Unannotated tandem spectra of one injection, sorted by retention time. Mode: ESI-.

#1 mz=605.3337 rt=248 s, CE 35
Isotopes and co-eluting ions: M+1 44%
> 50 %: [100.933 158.975]
15–50 %: [75.957 115.920]
4–15 %: [138.159]

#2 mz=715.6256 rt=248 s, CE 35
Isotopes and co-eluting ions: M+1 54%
> 50 %: [383.354]
15–50 %: [337.347]
4–15 %: [182.148 344.006]

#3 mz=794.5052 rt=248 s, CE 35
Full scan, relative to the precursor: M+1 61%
> 50 %: [794.506]
4–15 %: [103.083 141.024 151.990 181.890 225.982 242.082 266.073 418.997 479.771]

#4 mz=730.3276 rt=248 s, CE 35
> 50 %: [158.975 462.288 552.337 684.435]
15–50 %: [100.934 115.921 193.114 222.885 419.981 594.382]

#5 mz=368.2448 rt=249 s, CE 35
> 50 %: [224.076 296.096 324.092]
15–50 %: [127.928 183.049 199.045 264.034 300.768 311.339 365.124]

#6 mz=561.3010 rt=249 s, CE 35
> 50 %: [84.065 112.985 222.839 451.678 549.515]
15–50 %: [180.972]

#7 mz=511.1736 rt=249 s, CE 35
> 50 %: [333.072 465.168]
15–50 %: [102.956 158.975 238.929 288.938 306.918 315.061 402.961 468.982]

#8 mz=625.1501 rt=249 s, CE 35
> 50 %: [158.974 284.931 315.061 579.497]
15–50 %: [100.933 276.028 297.242 431.881 520.581 579.254]

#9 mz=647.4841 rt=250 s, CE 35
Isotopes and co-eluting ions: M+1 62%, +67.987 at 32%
> 50 %: [297.243 647.484]
15–50 %: [136.821 237.111 338.298 375.459 501.985 526.119 579.497]

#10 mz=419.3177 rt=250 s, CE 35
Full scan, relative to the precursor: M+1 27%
> 50 %: [89.024 148.956]
15–50 %: [180.106 216.942 301.742 357.282]

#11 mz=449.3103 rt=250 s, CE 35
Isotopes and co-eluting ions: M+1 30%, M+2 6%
> 50 %: [383.351]
15–50 %: [337.346]
4–15 %: [90.015 326.967 333.390 389.988]

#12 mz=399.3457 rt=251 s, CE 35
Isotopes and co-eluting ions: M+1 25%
> 50 %: [399.346]
4–15 %: [75.008 114.004 333.262 363.957]

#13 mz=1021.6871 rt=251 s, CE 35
> 50 %: [484.270 495.239 508.120 725.441 768.991 887.625 931.652]
15–50 %: [125.114 484.472]

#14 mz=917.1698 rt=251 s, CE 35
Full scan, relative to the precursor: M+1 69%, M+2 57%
> 50 %: [100.933 158.975]
15–50 %: [115.920 153.157 304.844 327.023 327.720 351.297 400.126 502.175]

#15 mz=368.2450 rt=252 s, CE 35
> 50 %: [224.076 324.092]
15–50 %: [78.981 121.886 127.154 196.832 199.045 256.725 261.012 296.097]

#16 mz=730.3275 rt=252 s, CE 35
> 50 %: [462.287 552.340 684.435]
15–50 %: [100.934 115.921 158.975 208.203 345.677 594.383 704.922]

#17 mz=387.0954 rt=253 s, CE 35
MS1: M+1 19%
> 50 %: [64.891 165.040]
15–50 %: [83.077 100.934]

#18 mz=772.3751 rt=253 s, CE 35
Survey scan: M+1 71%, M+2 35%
> 50 %: [100.933 158.974 462.285 594.381]
15–50 %: [105.983 115.920 145.080 184.032 259.787 602.095]

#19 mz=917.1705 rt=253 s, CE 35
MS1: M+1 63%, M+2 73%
> 50 %: [100.933 158.974 522.574 861.184]
15–50 %: [93.957 94.862 111.887 120.014 127.075 170.124]

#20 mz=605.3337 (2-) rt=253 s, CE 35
> 50 %: [173.405]
15–50 %: [158.975]
4–15 %: [115.920 222.805 283.363 323.847 337.723 378.369 399.934 566.806]

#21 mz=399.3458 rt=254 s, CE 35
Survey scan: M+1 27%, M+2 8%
> 50 %: [399.346]
4–15 %: [67.999 75.008 103.933 150.177 152.070 270.781 283.323 323.080 323.330]

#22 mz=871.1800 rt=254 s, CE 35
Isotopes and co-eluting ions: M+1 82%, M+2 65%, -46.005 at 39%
> 50 %: [112.985 814.090]
15–50 %: [101.964 126.147 130.140 203.177 281.739 361.823]

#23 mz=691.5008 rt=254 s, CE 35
> 50 %: [631.480 645.529]
15–50 %: [627.519]
4–15 %: [98.854 207.995 208.790 250.281 321.899 431.327 584.386]

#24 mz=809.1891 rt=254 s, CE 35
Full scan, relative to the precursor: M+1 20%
> 50 %: [107.137 131.971 221.138 241.057 477.113 495.975 624.225 777.747]
15–50 %: [104.061]

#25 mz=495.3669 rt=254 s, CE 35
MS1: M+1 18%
> 50 %: [180.078]
15–50 %: [90.942 99.905 126.908 177.907 347.116 449.353 479.411]

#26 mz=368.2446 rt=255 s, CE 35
> 50 %: [224.076 296.097 324.092]
15–50 %: [81.879 145.082 156.998 199.045 264.034 268.065 272.176]

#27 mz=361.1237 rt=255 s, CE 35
> 50 %: [61.988 173.410]
15–50 %: [173.401]
4–15 %: [61.449 66.141 85.379 134.069 180.499 309.670]

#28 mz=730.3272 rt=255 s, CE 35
> 50 %: [100.934 462.287 684.436]
15–50 %: [158.976 228.184 248.773 279.964 544.262 552.339 594.385]

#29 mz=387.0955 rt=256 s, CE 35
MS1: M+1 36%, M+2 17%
> 50 %: [107.069 165.040 166.189 237.127]

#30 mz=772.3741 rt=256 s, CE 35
> 50 %: [100.933 158.975 462.282 594.381]
15–50 %: [115.920 152.141 240.894 285.778 559.773 703.922]

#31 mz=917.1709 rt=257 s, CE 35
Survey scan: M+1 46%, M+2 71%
> 50 %: [100.933]
15–50 %: [115.920 122.081 125.050 150.875 153.078 158.974 210.934 469.004 594.495]

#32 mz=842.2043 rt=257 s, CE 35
> 50 %: [192.071 216.897 263.036 309.008 472.310 583.038 748.964]
15–50 %: [115.048]

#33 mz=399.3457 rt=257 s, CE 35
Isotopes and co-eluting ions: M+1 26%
> 50 %: [399.346]
4–15 %: [75.008 75.092 79.029 82.957 109.909 139.144 197.988 224.974 243.075]

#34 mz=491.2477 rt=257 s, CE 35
> 50 %: [100.933 115.920 158.975]
15–50 %: [331.266 445.352]
4–15 %: [83.007 115.924 124.057 173.897 233.974]

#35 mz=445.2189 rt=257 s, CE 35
> 50 %: [112.985]
15–50 %: [68.995]
4–15 %: [104.953 156.162 216.961 253.224 303.943]

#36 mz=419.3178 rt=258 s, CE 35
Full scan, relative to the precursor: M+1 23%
> 50 %: [89.024]
15–50 %: [90.085 97.081 127.083 148.956 186.015 316.200 357.282 416.089]

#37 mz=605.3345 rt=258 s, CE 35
> 50 %: [100.933 115.920 158.975]
15–50 %: [112.985 169.005 307.347 418.111 426.338 517.580 560.586]

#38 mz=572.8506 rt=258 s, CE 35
> 50 %: [118.126 164.927 174.955 242.941 282.714 368.889 377.171 449.319 526.338]

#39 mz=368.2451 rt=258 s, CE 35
> 50 %: [324.092]
15–50 %: [167.981 199.044 224.076 296.097]
4–15 %: [81.041 155.930 286.017 331.674]

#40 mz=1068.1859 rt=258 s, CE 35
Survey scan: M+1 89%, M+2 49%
> 50 %: [162.168 221.171 273.910 284.198 302.735 391.952 555.986 595.167 607.597 844.980]

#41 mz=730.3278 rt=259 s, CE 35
> 50 %: [100.934 158.975 462.288 552.338 594.383 684.435]
15–50 %: [160.971 344.787 429.819 464.853]

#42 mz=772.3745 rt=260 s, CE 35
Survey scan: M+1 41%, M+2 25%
> 50 %: [100.933 158.974 462.285 594.381]
15–50 %: [115.920 215.947 287.867 306.157 340.833 726.479]

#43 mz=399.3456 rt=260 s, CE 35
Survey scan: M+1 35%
> 50 %: [399.346]
4–15 %: [104.954 118.090 202.970 310.365]

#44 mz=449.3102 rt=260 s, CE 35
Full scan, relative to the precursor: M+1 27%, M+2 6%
> 50 %: [383.351]
15–50 %: [314.870]
4–15 %: [81.872 83.050 93.018 132.072 158.179 199.214 211.036 284.254]

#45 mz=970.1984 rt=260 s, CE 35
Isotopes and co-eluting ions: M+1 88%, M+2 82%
> 50 %: [150.820 355.971 569.299 799.662]

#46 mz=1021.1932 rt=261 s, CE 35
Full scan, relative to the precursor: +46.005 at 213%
> 50 %: [119.007 120.989 125.893 134.912 194.096 388.348 430.671 455.746 526.776 832.219]

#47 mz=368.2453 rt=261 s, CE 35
> 50 %: [324.092]
15–50 %: [156.996 183.050 199.045 224.076 268.066 296.096]
4–15 %: [255.928 292.223 321.748]

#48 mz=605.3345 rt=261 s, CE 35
> 50 %: [100.933 115.920 158.975]
15–50 %: [112.985 274.760 328.177 384.874 427.359]

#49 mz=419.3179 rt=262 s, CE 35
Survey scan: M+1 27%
> 50 %: [89.024 148.956]
15–50 %: [95.022 106.861 120.006 262.219 284.930 375.274 410.692]

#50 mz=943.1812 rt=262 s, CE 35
> 50 %: [113.036 242.729 302.307 733.096 890.914 924.354 933.264]

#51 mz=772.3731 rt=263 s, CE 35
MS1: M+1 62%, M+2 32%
> 50 %: [158.975 462.283 594.379 726.480]
15–50 %: [100.933 363.287 470.448 503.392 645.150 731.843]

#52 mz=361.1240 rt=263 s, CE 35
> 50 %: [61.988]
4–15 %: [70.059 99.088 184.072 260.917 340.344]

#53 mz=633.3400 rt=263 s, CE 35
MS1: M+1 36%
> 50 %: [147.316 173.410]
15–50 %: [147.288 147.297 147.305 147.325 147.335 152.249 173.400 236.735]

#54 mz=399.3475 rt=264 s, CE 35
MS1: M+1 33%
> 50 %: [399.346]
4–15 %: [75.008 87.924 134.990 249.303 274.132 279.270 284.953]

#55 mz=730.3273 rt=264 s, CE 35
> 50 %: [158.976 462.288 552.337 594.386 684.434]
15–50 %: [100.934 115.921 176.952 314.829 652.434]

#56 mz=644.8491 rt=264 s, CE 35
> 50 %: [158.090 174.955 249.262 304.913 455.097 487.019 598.373]

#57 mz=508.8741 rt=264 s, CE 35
> 50 %: [174.955 304.912]
15–50 %: [122.037 193.088 284.102 355.949 382.868 388.450 434.056 503.006]

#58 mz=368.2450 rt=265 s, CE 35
> 50 %: [224.076 296.097 324.092]
15–50 %: [164.990 170.218 183.050 199.044 272.810 295.200 349.733]

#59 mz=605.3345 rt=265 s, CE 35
> 50 %: [100.933 115.920 158.975]
15–50 %: [112.985]
4–15 %: [225.131 225.201 237.946 247.282 267.859 369.683]

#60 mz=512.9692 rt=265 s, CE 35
> 50 %: [386.057 512.970]
15–50 %: [179.921 259.927 268.760 335.370 402.931 443.428 483.954]

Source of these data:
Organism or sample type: Homo sapiens
Instrument: Obitrap ID-X Tribrid
Clinical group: deceased body donor
Time: 790 days post-mortem
Material: tibial bone
Method: HILIC, negative ESI, metabolomics
Decomposition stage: Skeletonised
Project: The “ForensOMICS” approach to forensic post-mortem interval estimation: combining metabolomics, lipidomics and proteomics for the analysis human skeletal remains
